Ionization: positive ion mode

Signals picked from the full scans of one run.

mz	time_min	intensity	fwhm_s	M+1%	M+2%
260.160	2.78	3.4e1	3	-	-
116.067	2.78	6.1e0	4	-	-
258.891	2.79	7.1e0	5	-	-
488.223	2.80	3.0e0	5	-	-
117.936	2.82	1.3e1	2	-	-
114.972	2.83	1.3e1	5	-	-
149.953	2.83	7.1e0	4	-	-
393.168	2.86	3.0e0	3	-	-
132.102	2.87	2.4e1	3	-	-
145.931	2.87	1.7e1	13	-	-
137.968	2.87	4.1e0	5	-	-
169.978	2.88	9.8e0	4	-	-
241.888	2.88	7.7e0	4	-	-
358.187	2.88	5.1e0	5	-	-
447.249	2.89	5.1e0	3	-	-
363.167	2.90	2.2e1	4	-	-
517.258	2.90	3.0e0	4	-	-
186.959	2.91	3.8e1	16	-	-
111.985	2.92	1.1e1	5	-	-
185.164	2.92	8.1e0	6	-	-
350.066	2.93	4.0e1	2	-	-
335.112	2.93	3.9e1	3	-	-
117.960	2.93	1.0e1	4	-	-
470.146	2.93	9.8e0	3	-	-
171.994	2.93	7.1e0	6	-	-
135.100	2.93	4.2e1	3	-	-
243.134	2.93	3.6e1	2	-	-
303.876	2.93	4.1e0	2	-	-
332.229	2.95	2.0e1	5	-	-
143.959	2.95	1.4e1	7	-	-
142.963	2.96	7.1e0	2	-	-
139.020	2.96	6.1e0	4	-	-
143.047	2.96	5.1e0	5	-	-
102.013	2.97	7.1e0	7	-	-
145.931	2.98	1.5e1	4	-	-
112.015	2.98	1.2e1	4	-	-
156.967	2.98	1.0e1	4	-	-
353.513	2.98	3.0e0	5	-	-
146.057	3.02	7.1e0	3	-	-
111.515	3.02	5.1e0	11	-	-
186.956	3.03	4.1e1	6	-	-
114.962	3.03	9.1e0	4	-	-
101.505	3.03	4.1e0	4	-	-
159.960	3.04	1.1e1	4	-	-
130.007	3.04	6.1e0	4	-	-
131.966	3.05	5.3e0	5	-	-
112.015	3.07	8.1e0	4	-	-
158.005	3.09	1.9e1	5	-	-
142.963	3.09	6.1e0	5	-	-
236.945	3.10	1.2e1	3	-	-
126.950	3.10	4.1e0	8	-	-
110.019	3.10	1.3e1	5	-	-
117.936	3.10	7.1e0	5	-	-
326.217	3.10	6.1e0	4	-	-
129.949	3.10	3.0e0	7	-	-
115.966	3.11	1.4e1	10	-	-
135.103	3.11	6.1e0	5	-	-
265.155	3.13	4.2e1	3	-	-
100.508	3.14	1.6e1	6	-	-
117.964	3.14	8.1e0	3	-	-
112.961	3.15	1.2e1	8	-	-
143.966	3.15	1.1e1	3	-	-
146.062	3.20	3.8e1	2	-	-
353.083	3.22	3.4e1	3	-	-
156.966	3.22	1.0e1	3	-	-
128.949	3.23	3.3e1	5	-	-
166.089	3.24	1.6e1	3	-	-
115.964	3.24	1.3e1	3	-	-
130.008	3.24	1.0e1	4	-	-
111.519	3.26	1.1e1	5	-	-
100.506	3.26	1.0e1	4	-	-
126.959	3.29	6.1e0	4	-	-
375.228	3.30	1.0e1	4	-	-
147.052	3.31	3.0e0	4	-	-
275.879	3.31	7.1e0	5	-	-
110.018	3.33	1.5e1	10	-	-
169.976	3.33	1.1e1	6	-	-
171.997	3.33	9.1e0	9	-	-
263.141	3.36	2.4e1	2	-	-
154.993	3.36	1.0e1	4	-	-
100.509	3.36	1.0e1	7	-	-
129.948	3.36	5.1e0	5	-	-
581.144	3.37	3.0e1	6	-	-
117.936	3.37	8.1e0	4	-	-
743.203	3.38	2.1e1	3	-	-
114.091	3.38	1.3e1	3	-	-
159.964	3.39	1.3e1	5	-	-
114.974	3.40	1.0e1	8	-	-
111.019	3.42	4.0e1	58	-	-
111.982	3.42	1.8e1	6	-	-
112.958	3.42	1.2e1	3	-	-
102.014	3.43	1.1e1	4	-	-
259.111	3.44	2.0e1	5	-	-
111.984	3.45	2.1e1	5	-	-
148.044	3.45	7.1e0	3	-	-
186.956	3.46	4.1e1	10	-	-
116.067	3.46	4.1e0	4	-	-
143.964	3.47	9.6e0	5	-	-
169.980	3.48	1.5e1	3	-	-
612.171	3.50	2.5e1	2	-	-
